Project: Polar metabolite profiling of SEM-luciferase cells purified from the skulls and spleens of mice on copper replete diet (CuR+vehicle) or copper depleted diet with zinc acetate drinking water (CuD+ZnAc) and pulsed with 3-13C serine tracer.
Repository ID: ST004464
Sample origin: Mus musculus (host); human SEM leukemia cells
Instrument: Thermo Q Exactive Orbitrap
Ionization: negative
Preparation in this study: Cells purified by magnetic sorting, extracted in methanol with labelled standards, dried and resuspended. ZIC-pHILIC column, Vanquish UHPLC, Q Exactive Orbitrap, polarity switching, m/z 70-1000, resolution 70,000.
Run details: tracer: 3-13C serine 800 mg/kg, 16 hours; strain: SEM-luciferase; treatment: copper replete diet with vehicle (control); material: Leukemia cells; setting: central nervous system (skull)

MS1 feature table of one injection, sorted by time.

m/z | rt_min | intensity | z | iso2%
215.057 | 12.82 | 1.2e5 | - | -
155.000 | 12.84 | 1.5e6 | - | -
112.988 | 12.84 | 6.8e5 | - | -
204.034 | 12.84 | 2.2e5 | - | -
408.048 | 12.84 | 2.0e5 | - | -
163.077 | 12.84 | 1.3e5 | - | -
151.041 | 12.84 | 1.3e5 | - | -
135.030 | 12.86 | 4.3e6 | - | -
231.052 | 12.86 | 2.9e5 | - | -
349.043 | 12.88 | 5.4e5 | - | -
185.010 | 12.88 | 2.0e5 | - | -
166.999 | 12.88 | 1.3e5 | - | -
313.166 | 12.90 | 1.2e5 | - | -
245.031 | 12.92 | 2.3e6 | 1 | -
187.967 | 12.92 | 4.6e5 | - | -
125.900 | 12.92 | 2.6e5 | - | -
143.977 | 12.92 | 2.1e5 | - | -
208.977 | 12.92 | 1.4e5 | - | -
191.011 | 12.94 | 2.5e5 | - | -
369.010 | 12.94 | 1.4e5 | - | -
233.031 | 12.94 | 1.3e5 | - | -
337.332 | 12.94 | 1.2e5 | - | -
303.037 | 12.96 | 4.7e5 | - | -
241.036 | 12.98 | 1.3e5 | - | -
225.041 | 12.98 | 1.2e5 | - | -
285.026 | 13.00 | 2.7e5 | - | -
227.021 | 13.02 | 2.2e5 | - | -
301.021 | 13.02 | 1.9e5 | - | -
533.080 | 13.02 | 1.8e5 | - | -
191.029 | 13.02 | 1.6e5 | - | -
99.020 | 13.02 | 1.1e5 | - | -
210.987 | 13.02 | 1.1e5 | - | -
101.025 | 13.04 | 4.2e6 | - | -
134.048 | 13.04 | 2.8e6 | - | -
139.004 | 13.04 | 2.9e5 | - | -
175.033 | 13.04 | 2.1e5 | - | -
203.020 | 13.04 | 1.6e5 | - | -
196.026 | 13.04 | 1.2e5 | - | -
112.988 | 13.05 | 8.1e5 | - | -
231.015 | 13.05 | 3.1e5 | - | -
